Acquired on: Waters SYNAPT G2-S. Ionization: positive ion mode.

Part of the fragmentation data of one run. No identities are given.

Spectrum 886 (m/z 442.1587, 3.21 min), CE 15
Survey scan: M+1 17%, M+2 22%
(135.009,4509)|(159.045,10000)|(160.041,1522)|(160.047,4126)|(161.038,1011)|(161.046,1016)|(171.037,1016)|(177.050,1340)|(209.892,1422)|(214.196,1057)|(214.996,1219)|(385.017,1097)|(391.037,894)|(391.129,1787)

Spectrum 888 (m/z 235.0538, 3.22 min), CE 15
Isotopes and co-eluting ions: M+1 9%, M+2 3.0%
(97.078,2061)|(109.076,1105)|(113.035,754)|(122.954,2462)|(137.100,1005)|(138.948,10000)|(157.952,1709)|(159.042,1206)|(164.962,2412)|(166.978,1356)|(194.976,1055)|(219.009,1593)|(219.014,508)|(235.056,2111)

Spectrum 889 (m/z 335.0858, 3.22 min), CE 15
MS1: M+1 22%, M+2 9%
(122.955,3528)|(138.949,10000)|(139.949,1876)|(140.963,1354)|(156.959,2991)|(159.044,1996)|(162.984,3352)|(164.964,3501)|(190.978,2258)|(194.972,1633)|(201.000,3870)|(219.007,6240)|(261.053,5742)|(262.056,1302)

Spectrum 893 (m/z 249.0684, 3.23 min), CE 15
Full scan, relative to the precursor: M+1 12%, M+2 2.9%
(61.884,5049)|(69.929,4570)|(70.045,7236)|(101.128,4380)|(117.950,4570)|(138.952,6431)|(165.107,5903)|(174.027,6094)|(200.864,10000)|(211.107,6191)|(212.165,4475)|(219.254,4951)|(236.946,5142)|(244.846,4475)

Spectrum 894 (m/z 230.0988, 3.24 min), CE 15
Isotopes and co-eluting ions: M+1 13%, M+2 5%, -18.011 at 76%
(64.012,10000)|(78.984,3120)|(90.967,1680)|(92.983,2388)|(108.976,2000)|(111.090,3760)|(111.951,1520)|(114.060,2881)|(115.020,3601)|(136.009,2881)|(138.984,3679)|(159.047,7842)|(166.961,2000)|(215.186,3279)

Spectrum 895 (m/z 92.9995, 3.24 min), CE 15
(75.758,10000)

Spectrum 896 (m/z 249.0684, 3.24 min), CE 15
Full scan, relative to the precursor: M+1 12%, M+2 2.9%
(91.021,2380)|(106.962,3452)|(119.970,2262)|(127.058,3333)|(139.987,3928)|(140.946,4761)|(140.964,4048)|(142.992,10000)|(152.960,2262)|(153.001,3333)|(156.957,6714)|(157.955,2856)|(219.175,3452)|(238.118,3809)

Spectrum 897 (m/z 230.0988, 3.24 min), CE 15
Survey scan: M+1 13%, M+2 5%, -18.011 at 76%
(90.992,1636)|(103.049,2515)|(105.000,1636)|(106.962,2830)|(116.999,2075)|(126.104,1444)|(138.985,4026)|(154.980,2578)|(155.002,1383)|(159.045,10000)|(160.044,2325)|(173.092,1447)|(174.121,1636)|(189.105,1698)

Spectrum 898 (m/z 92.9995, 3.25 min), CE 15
(78.241,10000)

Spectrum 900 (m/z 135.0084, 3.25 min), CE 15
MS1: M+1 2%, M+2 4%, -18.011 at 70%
(59.056,7080)|(68.981,4607)|(74.063,7866)|(75.883,5845)|(80.998,6392)|(86.970,5732)|(101.096,5396)|(101.929,5059)|(102.059,10000)|(121.133,5171)|(125.153,5396)|(128.969,6406)|(129.168,10000)|(135.011,7979)

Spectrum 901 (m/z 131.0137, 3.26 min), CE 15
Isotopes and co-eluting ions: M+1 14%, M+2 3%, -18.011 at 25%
(70.670,10000)|(104.999,9473)

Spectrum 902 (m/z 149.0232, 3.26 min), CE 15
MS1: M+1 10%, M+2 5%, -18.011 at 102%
(77.005,2198)|(78.987,5156)|(88.077,3401)|(91.022,2268)|(97.971,1849)|(107.014,4021)|(119.014,10000)|(134.082,1851)|(144.896,4846)

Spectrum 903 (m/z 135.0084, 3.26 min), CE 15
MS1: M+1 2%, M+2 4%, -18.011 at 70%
(51.432,6045)|(78.983,8276)|(91.055,10000)|(118.035,8276)

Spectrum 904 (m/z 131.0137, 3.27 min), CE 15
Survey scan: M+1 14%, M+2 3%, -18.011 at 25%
(62.989,4570)|(101.007,10000)|(113.004,4167)

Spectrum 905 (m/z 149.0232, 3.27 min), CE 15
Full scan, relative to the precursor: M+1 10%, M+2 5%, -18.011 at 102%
(77.005,10000)|(78.004,4883)|(79.982,2827)|(81.048,3083)|(107.014,2441)|(108.012,1799)|(111.955,3726)|(115.104,2571)|(118.021,2185)|(119.013,3342)|(132.097,5527)|(135.008,2185)|(138.100,2571)

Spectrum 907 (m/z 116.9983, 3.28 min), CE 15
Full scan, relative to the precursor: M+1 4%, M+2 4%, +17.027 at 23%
(52.077,6260)|(52.991,3618)|(55.978,10000)|(58.088,3457)|(62.997,3645)|(65.034,5513)|(71.932,5234)|(72.983,3552)|(77.895,3271)|(77.973,4392)|(78.969,3645)|(89.012,8506)|(92.105,5234)|(104.859,3271)

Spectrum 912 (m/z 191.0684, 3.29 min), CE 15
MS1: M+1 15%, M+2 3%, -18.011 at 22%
(78.985,8560)|(97.012,3364)|(101.004,8750)|(103.019,4136)|(113.004,10000)|(116.998,3557)|(117.998,2500)|(130.039,2500)|(131.014,4519)|(132.013,2788)|(133.027,2595)|(148.087,2595)|(157.031,2500)|(159.045,3943)

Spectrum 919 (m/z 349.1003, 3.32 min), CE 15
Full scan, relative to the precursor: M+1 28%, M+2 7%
(78.985,4041)|(118.153,2954)|(122.955,10000)|(138.947,6602)|(156.956,5566)|(162.982,8252)|(164.964,4651)|(178.981,2866)|(200.996,5879)|(219.008,7505)|(220.008,3833)|(261.052,8452)|(262.057,2896)|(319.831,3247)

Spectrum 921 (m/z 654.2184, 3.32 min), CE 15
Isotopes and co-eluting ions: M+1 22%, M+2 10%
(117.887,3911)|(129.033,2378)|(131.009,3330)|(159.046,10000)|(163.180,2854)|(176.988,1479)|(177.055,3384)|(322.210,1797)|(478.543,1586)|(502.139,2378)|(507.772,1692)|(516.574,2695)|(574.052,1797)|(644.621,1903)

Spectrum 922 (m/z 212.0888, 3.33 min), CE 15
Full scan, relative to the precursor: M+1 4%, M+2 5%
(92.050,7222)|(97.076,3628)|(104.942,4075)|(111.092,5557)|(116.013,4814)|(122.954,9258)|(122.994,4443)|(126.100,10000)|(135.007,4629)|(140.966,4814)|(152.965,3518)|(179.979,4629)|(194.046,6665)|(196.073,3704)

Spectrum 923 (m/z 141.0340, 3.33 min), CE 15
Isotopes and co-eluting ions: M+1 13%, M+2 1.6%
(56.608,7168)|(111.090,10000)|(115.051,6665)|(141.032,5454)

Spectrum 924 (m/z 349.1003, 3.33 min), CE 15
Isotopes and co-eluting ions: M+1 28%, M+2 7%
(122.954,6289)|(138.948,9438)|(140.964,3345)|(156.957,4780)|(162.985,8691)|(164.965,3967)|(165.963,1888)|(186.982,1697)|(188.998,1865)|(190.979,5830)|(200.999,3369)|(219.008,10000)|(220.008,1680)|(261.055,2345)

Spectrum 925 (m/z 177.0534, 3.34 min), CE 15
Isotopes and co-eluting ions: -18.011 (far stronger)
(78.984,2048)|(101.005,2793)|(103.020,2515)|(104.998,5215)|(113.006,6890)|(114.005,1956)|(116.996,10000)|(117.002,1949)|(131.015,2234)|(135.009,8936)|(136.005,2406)|(136.017,3071)|(141.035,2979)|(162.102,1956)

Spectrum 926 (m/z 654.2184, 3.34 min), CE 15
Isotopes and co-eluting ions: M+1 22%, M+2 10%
(105.000,3474)|(112.085,2954)|(131.874,2871)|(133.030,2417)|(159.042,3474)|(160.049,7856)|(177.053,9502)|(177.057,10000)|(297.265,2568)|(335.086,6191)|(344.239,6494)|(445.165,2568)|(599.424,3171)|(611.589,3777)

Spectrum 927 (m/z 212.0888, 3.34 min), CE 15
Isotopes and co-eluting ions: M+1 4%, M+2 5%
(77.007,4883)|(78.985,6250)|(104.944,4578)|(122.953,6045)|(131.014,3953)|(136.970,7207)|(140.963,10000)|(142.040,5815)|(154.960,8838)|(157.961,5347)|(159.044,7905)

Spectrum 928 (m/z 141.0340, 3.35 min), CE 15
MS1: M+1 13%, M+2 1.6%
(97.010,10000)|(97.074,7729)

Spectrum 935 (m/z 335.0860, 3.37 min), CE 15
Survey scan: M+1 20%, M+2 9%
(122.955,3491)|(138.949,10000)|(140.965,1120)|(156.959,4629)|(159.045,1142)|(162.984,2201)|(164.964,2542)|(188.999,1759)|(190.978,1482)|(200.999,1421)|(202.975,1057)|(219.008,5405)|(261.053,3884)|(262.053,1241)

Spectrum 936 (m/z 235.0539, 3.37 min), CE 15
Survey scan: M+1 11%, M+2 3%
(70.065,4954)|(88.052,3838)|(110.081,1981)|(115.052,1362)|(120.937,1548)|(121.966,1472)|(122.933,1362)|(122.953,1404)|(138.944,4238)|(138.950,10000)|(164.958,2043)|(194.975,2104)|(195.969,2290)|(235.056,3350)

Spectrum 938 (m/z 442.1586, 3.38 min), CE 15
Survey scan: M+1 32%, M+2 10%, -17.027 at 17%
(81.069,942)|(103.020,1307)|(118.001,944)|(119.087,1344)|(126.077,835)|(131.016,1017)|(135.005,2795)|(159.043,10000)|(160.041,835)|(162.985,1017)|(217.139,868)|(223.948,1017)|(391.044,2106)|(403.889,1344)

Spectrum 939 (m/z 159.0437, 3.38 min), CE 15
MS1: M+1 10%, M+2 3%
(63.990,2062)|(78.986,3457)|(97.010,2849)|(103.017,3230)|(103.021,2208)|(104.021,2485)|(111.023,1516)|(111.142,1394)|(115.017,3877)|(117.000,10000)|(119.015,1637)|(131.014,2426)|(132.014,2607)|(159.042,5576)

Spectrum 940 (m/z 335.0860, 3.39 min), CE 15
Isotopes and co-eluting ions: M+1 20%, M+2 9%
(122.954,2688)|(136.969,917)|(138.950,10000)|(139.949,1077)|(156.958,1963)|(159.043,2319)|(162.983,2014)|(164.963,2659)|(190.976,1635)|(200.997,1722)|(219.007,4390)|(220.009,1432)|(261.052,4106)|(261.058,1212)

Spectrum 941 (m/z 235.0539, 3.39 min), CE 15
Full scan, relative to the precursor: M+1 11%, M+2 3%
(106.962,1544)|(116.999,1904)|(125.985,1177)|(127.864,8237)|(138.950,8086)|(140.946,5630)|(156.960,10000)|(158.808,1396)|(161.014,1396)|(164.112,2133)|(174.964,1544)|(174.979,1177)|(182.990,1396)|(221.774,1544)

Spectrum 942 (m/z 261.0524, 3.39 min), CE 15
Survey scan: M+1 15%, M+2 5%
(78.982,4375)|(121.937,3379)|(122.953,6797)|(138.949,9194)|(140.962,3481)|(144.974,5625)|(162.984,10000)|(170.041,4644)|(181.974,3035)|(190.976,6694)|(200.997,5269)|(202.002,7588)|(221.008,3840)|(245.089,3035)

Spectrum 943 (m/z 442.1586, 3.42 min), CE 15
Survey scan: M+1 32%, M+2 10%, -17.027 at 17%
(105.000,972)|(117.001,1903)|(118.998,1255)|(131.017,2389)|(132.017,1208)|(135.010,3315)|(143.162,972)|(159.044,10000)|(160.040,2996)|(177.048,931)|(239.074,1417)|(261.052,2146)|(299.205,972)|(311.278,1821)

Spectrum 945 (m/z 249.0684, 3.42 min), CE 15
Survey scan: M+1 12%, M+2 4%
(64.019,4712)|(66.900,5771)|(80.994,5190)|(89.030,10000)|(103.877,5674)|(115.075,5864)|(142.152,4905)|(157.054,5288)|(160.095,7114)|(167.869,9229)|(179.074,6826)|(181.006,5000)|(215.776,5962)|(245.285,5190)

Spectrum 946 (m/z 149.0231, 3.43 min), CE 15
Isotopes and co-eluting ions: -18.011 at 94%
(62.992,2343)|(73.943,1532)|(90.985,2612)|(106.084,2883)|(107.014,6396)|(119.016,1351)|(132.100,2974)|(136.084,10000)|(149.026,1798)

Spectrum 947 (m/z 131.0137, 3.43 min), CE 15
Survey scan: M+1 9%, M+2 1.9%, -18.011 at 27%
(62.989,2461)|(98.001,10000)|(131.016,2769)

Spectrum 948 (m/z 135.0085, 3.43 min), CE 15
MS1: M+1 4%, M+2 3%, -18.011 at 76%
(78.983,6924)|(94.065,10000)

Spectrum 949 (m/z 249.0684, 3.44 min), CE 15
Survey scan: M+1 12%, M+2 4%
(78.985,4309)|(101.014,5073)|(104.946,3135)|(117.000,2239)|(122.955,7163)|(141.961,2239)|(159.045,2239)|(178.980,8062)|(182.086,10000)|(206.089,4031)|(209.063,4924)|(217.223,3284)|(241.089,2686)|(249.071,7461)

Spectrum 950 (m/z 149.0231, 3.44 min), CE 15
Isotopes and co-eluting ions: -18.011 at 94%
(56.118,6948)|(77.006,10000)

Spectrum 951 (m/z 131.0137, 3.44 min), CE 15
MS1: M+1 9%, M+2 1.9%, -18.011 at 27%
(86.990,10000)|(105.000,4524)|(117.056,5479)

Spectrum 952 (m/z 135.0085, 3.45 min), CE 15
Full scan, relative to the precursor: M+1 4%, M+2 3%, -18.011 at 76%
(77.037,9126)|(121.791,10000)

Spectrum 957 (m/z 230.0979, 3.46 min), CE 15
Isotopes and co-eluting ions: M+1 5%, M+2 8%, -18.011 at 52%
(66.032,8403)|(88.074,4375)|(105.018,3948)|(126.076,10000)|(133.922,5527)|(135.008,3948)|(143.076,3948)|(145.027,9473)|(145.095,5264)|(152.995,7104)|(153.998,7661)|(159.042,7368)|(164.119,9209)|(215.112,4204)

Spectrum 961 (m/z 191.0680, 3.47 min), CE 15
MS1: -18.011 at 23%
(62.990,2062)|(79.054,3174)|(92.999,4761)|(113.004,1904)|(115.019,5923)|(119.014,7300)|(125.146,2328)|(129.035,2433)|(131.015,10000)|(133.030,8779)|(151.108,2433)|(159.044,6030)|(160.045,3174)|(167.073,2856)

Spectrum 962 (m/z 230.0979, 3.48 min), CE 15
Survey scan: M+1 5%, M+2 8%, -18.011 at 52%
(79.018,2444)|(86.061,2639)|(104.998,2451)|(115.020,3750)|(116.023,2917)|(117.002,5278)|(129.034,4307)|(133.029,4028)|(138.986,10000)|(150.098,2500)|(174.123,2917)|(185.018,4722)|(195.049,5137)|(215.072,3889)

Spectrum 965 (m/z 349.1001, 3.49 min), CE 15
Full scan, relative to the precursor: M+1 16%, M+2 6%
(77.937,1957)|(102.043,1874)|(122.955,2898)|(138.949,10000)|(140.965,3242)|(152.830,1758)|(156.958,4275)|(164.963,3665)|(180.992,2123)|(190.976,2070)|(200.997,4980)|(219.008,4097)|(261.053,4177)|(270.097,1741)

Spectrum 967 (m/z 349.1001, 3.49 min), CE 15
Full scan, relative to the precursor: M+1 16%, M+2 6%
(122.954,5801)|(138.949,4497)|(140.944,2627)|(140.962,2233)|(146.952,2751)|(156.958,6040)|(162.983,4094)|(164.962,3840)|(174.987,1984)|(190.976,3765)|(200.999,5610)|(219.008,10000)|(221.007,2096)|(261.055,4502)

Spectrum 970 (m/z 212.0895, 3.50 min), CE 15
(51.000,4602)|(56.041,8140)|(70.072,8760)|(86.059,5308)|(87.993,5220)|(89.951,7612)|(119.001,4424)|(120.089,10000)|(131.013,4336)|(133.862,4597)|(137.834,5576)|(138.997,5400)|(180.918,4602)|(185.806,6816)

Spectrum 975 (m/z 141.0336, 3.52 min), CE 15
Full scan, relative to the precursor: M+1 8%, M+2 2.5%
(85.969,2439)|(113.002,2195)|(123.094,10000)|(123.907,1951)

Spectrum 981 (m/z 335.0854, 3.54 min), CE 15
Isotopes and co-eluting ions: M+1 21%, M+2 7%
(122.955,2310)|(131.013,1241)|(138.949,10000)|(140.963,1329)|(156.958,2805)|(159.042,1766)|(162.984,3491)|(164.961,2000)|(164.966,1484)|(190.977,2388)|(200.997,1191)|(202.977,1234)|(219.009,5796)|(261.052,6665)

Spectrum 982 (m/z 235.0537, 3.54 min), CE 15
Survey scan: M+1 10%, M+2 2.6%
(59.925,1793)|(104.944,1511)|(111.097,2554)|(122.954,3772)|(138.949,10000)|(139.953,2554)|(144.104,2117)|(153.959,1898)|(156.954,1627)|(156.959,3550)|(159.049,2263)|(178.977,1533)|(194.976,2263)|(208.989,1455)

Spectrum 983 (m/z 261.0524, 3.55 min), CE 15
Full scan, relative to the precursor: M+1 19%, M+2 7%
(122.955,10000)|(124.951,4773)|(133.031,2075)|(133.104,4653)|(138.944,2134)|(138.948,7832)|(138.967,2264)|(146.990,2139)|(154.001,2139)|(156.959,2900)|(162.984,4465)|(184.985,2139)|(188.995,2578)|(192.994,4502)

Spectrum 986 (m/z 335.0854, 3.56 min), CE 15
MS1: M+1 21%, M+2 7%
(122.954,2983)|(138.949,10000)|(139.949,999)|(146.955,1361)|(156.959,3413)|(159.044,1615)|(162.983,2688)|(188.999,953)|(190.977,2074)|(194.973,1216)|(200.999,1774)|(202.978,1075)|(219.008,4270)|(261.052,4382)

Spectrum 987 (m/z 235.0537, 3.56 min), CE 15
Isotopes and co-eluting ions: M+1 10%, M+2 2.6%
(82.066,3318)|(97.078,2539)|(103.019,2705)|(113.096,2830)|(120.942,10000)|(125.983,3198)|(138.948,8120)|(147.094,3198)|(152.042,3567)|(156.959,3936)|(158.956,2338)|(166.094,3813)|(166.981,5044)|(176.961,2460)

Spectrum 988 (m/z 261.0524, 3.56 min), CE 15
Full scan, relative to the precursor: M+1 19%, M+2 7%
(104.942,2042)|(111.090,1691)|(125.103,2113)|(132.060,2664)|(139.021,1814)|(140.966,1831)|(146.953,3784)|(150.094,1760)|(151.106,2534)|(152.990,1831)|(160.037,2747)|(160.096,1902)|(162.985,10000)|(219.008,1971)

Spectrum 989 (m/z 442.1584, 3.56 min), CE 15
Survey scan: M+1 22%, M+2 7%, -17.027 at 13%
(104.998,1826)|(113.003,2017)|(159.043,10000)|(160.041,3872)|(161.038,4597)|(177.046,2178)|(215.997,2097)|(221.004,3145)|(224.923,3386)|(284.204,2097)|(291.128,2097)|(360.181,2903)|(388.704,2500)|(424.427,1693)

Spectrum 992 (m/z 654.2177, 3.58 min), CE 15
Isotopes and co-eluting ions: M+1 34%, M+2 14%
(50.077,4048)|(159.043,10000)|(173.156,3171)|(249.164,3853)|(290.715,3999)|(318.372,4097)|(375.399,3416)|(525.858,5952)|(540.435,3220)|(542.039,3513)|(549.197,4146)|(562.335,6099)|(587.750,3660)|(590.951,3999)

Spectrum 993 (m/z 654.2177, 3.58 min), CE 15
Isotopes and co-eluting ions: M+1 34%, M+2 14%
(135.006,3967)|(145.151,3677)|(159.043,10000)|(160.038,4609)|(161.050,3235)|(177.054,4119)|(203.190,2354)|(279.798,3088)|(335.080,3457)|(340.284,3088)|(446.850,4780)|(506.725,3677)|(561.595,3381)|(590.589,5513)

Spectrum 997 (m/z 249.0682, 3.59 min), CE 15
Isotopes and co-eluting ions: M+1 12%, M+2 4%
(84.071,8184)|(85.982,7578)|(93.930,7271)|(97.917,8486)|(111.000,8486)|(115.902,9546)|(131.104,7578)|(134.991,7271)|(138.948,7271)|(141.939,7729)|(159.857,7881)|(160.020,6968)|(221.832,7578)|(249.067,10000)

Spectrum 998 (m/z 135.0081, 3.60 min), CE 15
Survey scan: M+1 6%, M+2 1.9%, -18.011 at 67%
(72.723,10000)|(78.985,9111)|(81.330,5776)|(90.237,4443)|(104.996,5776)|(118.608,5557)|(135.007,5112)

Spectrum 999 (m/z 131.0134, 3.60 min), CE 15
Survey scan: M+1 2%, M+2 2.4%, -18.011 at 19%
(64.899,8145)|(78.985,3274)|(80.980,3054)|(107.014,4910)|(112.916,3635)|(115.022,5093)|(131.017,10000)

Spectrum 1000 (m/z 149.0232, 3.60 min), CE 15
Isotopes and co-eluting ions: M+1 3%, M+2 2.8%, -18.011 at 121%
(66.034,10000)|(68.049,4736)|(88.073,5239)|(132.913,5205)

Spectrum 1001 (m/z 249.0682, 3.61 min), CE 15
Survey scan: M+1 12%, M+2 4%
(85.075,5005)|(137.001,2145)|(152.963,6436)|(156.959,3289)|(157.960,3574)|(165.114,2145)|(194.146,6865)|(197.003,2573)|(204.054,2002)|(213.066,2145)|(241.095,3147)|(249.071,10000)

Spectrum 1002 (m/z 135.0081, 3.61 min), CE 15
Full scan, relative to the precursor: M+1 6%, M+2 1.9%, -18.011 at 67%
(62.989,3660)|(78.986,7559)|(97.967,8047)|(107.012,9023)|(107.047,10000)|(135.009,4878)

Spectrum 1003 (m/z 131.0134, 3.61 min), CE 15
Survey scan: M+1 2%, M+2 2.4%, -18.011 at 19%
(62.989,1918)|(62.992,10000)|(117.774,3137)|(118.037,2651)

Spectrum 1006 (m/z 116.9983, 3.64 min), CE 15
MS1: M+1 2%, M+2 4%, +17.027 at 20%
(57.937,1613)|(78.984,1720)|(109.306,10000)

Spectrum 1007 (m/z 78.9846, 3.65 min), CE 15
(69.179,10000)

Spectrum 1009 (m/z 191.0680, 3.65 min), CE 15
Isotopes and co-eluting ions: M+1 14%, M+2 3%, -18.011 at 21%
(77.005,10000)|(78.007,2788)|(78.986,3345)|(89.005,2676)|(92.999,9702)|(97.062,3679)|(101.003,9033)|(103.021,7583)|(108.029,4014)|(113.003,3567)|(116.999,9141)|(119.015,3115)|(145.028,3901)|(159.045,5796)

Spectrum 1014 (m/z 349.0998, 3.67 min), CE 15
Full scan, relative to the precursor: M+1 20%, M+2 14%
(122.953,8174)|(138.948,9565)|(140.965,6787)|(162.984,5859)|(164.964,5869)|(190.978,5889)|(200.998,3774)|(219.005,3633)|(219.010,8135)|(261.049,10000)|(261.055,6499)|(263.055,3003)|(316.135,2698)|(343.003,2820)

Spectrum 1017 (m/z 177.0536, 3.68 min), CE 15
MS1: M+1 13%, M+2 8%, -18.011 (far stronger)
(78.984,10000)|(87.025,3306)|(97.011,3821)|(101.006,2039)|(103.020,2549)|(111.026,2292)|(116.999,6079)|(130.164,2039)|(131.014,4077)|(131.032,1720)|(132.009,2930)|(135.008,8154)|(136.014,1975)|(159.044,6475)

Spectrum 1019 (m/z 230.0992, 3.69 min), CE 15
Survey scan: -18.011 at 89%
(56.944,5098)|(62.990,5781)|(72.021,8081)|(78.984,10000)|(104.144,6602)|(142.813,6401)|(170.127,6499)|(175.223,6001)|(185.994,4500)|(189.999,5601)|(190.097,5098)|(207.982,5000)|(208.003,7700)|(221.938,5498)

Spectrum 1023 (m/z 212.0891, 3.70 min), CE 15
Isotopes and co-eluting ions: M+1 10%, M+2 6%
(58.067,7207)|(83.938,10000)|(89.065,6616)|(94.984,8970)|(134.843,7500)|(134.904,6914)|(138.988,8086)|(140.114,6914)|(158.084,7207)|(174.196,9561)|(176.100,8384)|(185.990,7646)|(194.075,7500)|(208.809,7207)

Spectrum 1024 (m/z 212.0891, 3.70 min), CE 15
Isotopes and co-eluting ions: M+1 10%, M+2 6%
(93.976,5386)|(98.079,3230)|(121.032,4153)|(122.957,4922)|(122.988,6768)|(126.101,10000)|(133.087,5537)|(135.010,6304)|(140.963,3384)|(141.964,7373)|(154.028,2615)|(156.961,2461)|(172.841,2307)|(178.001,3665)

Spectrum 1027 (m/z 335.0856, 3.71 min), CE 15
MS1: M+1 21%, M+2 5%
(122.955,4265)|(138.949,10000)|(139.948,1404)|(140.945,1675)|(140.965,1505)|(156.958,3354)|(159.045,2646)|(162.985,2424)|(164.964,3496)|(190.978,3484)|(194.970,2107)|(201.001,1754)|(219.007,5918)|(261.053,5239)

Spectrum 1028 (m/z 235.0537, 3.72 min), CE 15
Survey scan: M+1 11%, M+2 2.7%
(91.055,1169)|(118.065,3931)|(122.956,2444)|(138.949,10000)|(140.945,2922)|(140.954,2922)|(156.961,4993)|(162.100,1700)|(164.965,2603)|(186.988,1753)|(195.975,2922)|(220.827,1647)|(222.053,2231)|(235.054,5107)

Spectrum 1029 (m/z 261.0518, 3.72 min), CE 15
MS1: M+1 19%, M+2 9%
(78.986,6367)|(91.968,3215)|(104.944,2961)|(122.955,9531)|(135.954,3330)|(138.946,10000)|(146.952,4719)|(163.984,5459)|(164.967,3147)|(176.996,3237)|(192.997,6016)|(201.999,3330)|(221.010,6567)|(229.149,3237)

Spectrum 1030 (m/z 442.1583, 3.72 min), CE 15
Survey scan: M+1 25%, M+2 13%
(78.984,2036)|(121.062,1074)|(135.010,2404)|(148.043,1444)|(159.039,1598)|(159.045,10000)|(160.046,1963)|(178.054,1259)|(191.067,1481)|(220.985,1592)|(316.079,1444)|(357.097,1333)|(373.034,2998)|(391.062,2666)

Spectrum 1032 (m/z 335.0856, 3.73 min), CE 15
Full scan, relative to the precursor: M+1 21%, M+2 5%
(122.953,3640)|(122.957,1647)|(138.949,10000)|(156.959,2766)|(159.044,2058)|(162.983,1605)|(164.963,1974)|(180.996,1478)|(190.978,2534)|(200.999,2184)|(202.978,1214)|(219.008,5098)|(261.052,4709)|(262.053,1160)

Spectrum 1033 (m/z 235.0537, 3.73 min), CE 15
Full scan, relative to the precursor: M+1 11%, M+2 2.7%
(107.018,1298)|(120.938,1450)|(138.948,10000)|(156.956,5342)|(157.025,1145)|(159.046,1145)|(161.041,1221)|(172.971,2214)|(178.126,1221)|(190.980,1603)|(199.840,2137)|(235.054,5190)

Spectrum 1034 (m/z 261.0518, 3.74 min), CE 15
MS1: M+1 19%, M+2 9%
(81.044,2402)|(105.946,3303)|(116.996,2627)|(123.091,3604)|(136.969,2927)|(138.101,3755)|(138.944,2898)|(138.949,10000)|(140.965,6382)|(146.952,3528)|(146.990,3455)|(156.959,3828)|(190.978,4055)|(200.999,5063)

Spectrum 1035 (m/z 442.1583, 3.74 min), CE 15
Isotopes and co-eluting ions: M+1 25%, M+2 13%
(103.019,2849)|(111.020,1246)|(121.062,1113)|(135.008,2849)|(159.039,2910)|(159.044,10000)|(160.047,979)|(177.081,1510)|(198.931,1246)|(205.101,1558)|(232.092,3115)|(391.044,2358)|(405.272,1024)|(428.377,2092)

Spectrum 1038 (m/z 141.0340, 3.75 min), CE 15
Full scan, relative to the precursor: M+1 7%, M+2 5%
(61.977,7178)|(64.980,4707)|(69.042,5176)|(86.903,5059)|(96.955,7646)|(97.880,5410)|(102.091,10000)|(112.083,6943)|(116.967,5767)|(120.145,6704)|(121.132,7646)|(127.101,5527)|(131.913,6235)|(136.031,5293)

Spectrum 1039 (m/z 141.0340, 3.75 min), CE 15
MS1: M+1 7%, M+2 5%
(101.003,570)|(125.002,278)|(131.867,10000)|(131.914,348)

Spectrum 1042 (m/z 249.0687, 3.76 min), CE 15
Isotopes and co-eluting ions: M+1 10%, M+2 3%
(59.060,7939)|(62.993,6289)|(63.031,6802)|(73.972,9590)|(115.987,8350)|(130.945,6177)|(138.100,7939)|(148.075,10000)|(156.138,6084)|(165.078,8350)|(212.230,7114)|(215.069,5361)|(222.282,7114)|(233.879,5874)

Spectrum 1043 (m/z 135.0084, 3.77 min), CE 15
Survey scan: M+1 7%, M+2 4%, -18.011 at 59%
(57.767,10000)|(62.991,4092)|(93.000,6816)|(118.064,4316)|(125.802,4543)

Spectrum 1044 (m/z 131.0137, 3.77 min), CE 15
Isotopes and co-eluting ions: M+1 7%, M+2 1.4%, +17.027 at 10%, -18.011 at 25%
(53.495,3809)|(79.692,4521)|(91.831,5239)|(105.000,4448)|(114.745,10000)|(131.011,3335)

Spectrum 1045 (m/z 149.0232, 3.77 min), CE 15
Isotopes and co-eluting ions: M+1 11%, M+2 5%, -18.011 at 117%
(62.990,2715)|(64.996,3635)|(77.005,10000)|(93.001,2727)|(101.005,6235)

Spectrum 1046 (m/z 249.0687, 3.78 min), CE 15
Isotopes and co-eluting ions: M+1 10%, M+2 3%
(78.985,3853)|(96.064,1974)|(109.061,4048)|(120.041,3020)|(122.952,1841)|(136.970,4893)|(138.970,6245)|(161.963,2186)|(161.980,3645)|(167.099,2900)|(182.976,6455)|(215.012,2290)|(228.204,2708)|(249.070,10000)

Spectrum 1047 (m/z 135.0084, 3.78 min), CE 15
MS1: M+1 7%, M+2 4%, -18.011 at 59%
(81.167,10000)

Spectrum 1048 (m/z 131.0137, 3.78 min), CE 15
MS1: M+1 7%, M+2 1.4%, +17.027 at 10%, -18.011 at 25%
(62.992,7993)|(88.988,10000)|(116.228,9492)

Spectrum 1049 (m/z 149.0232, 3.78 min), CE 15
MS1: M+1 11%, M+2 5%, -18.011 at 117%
(77.005,10000)|(78.983,5117)
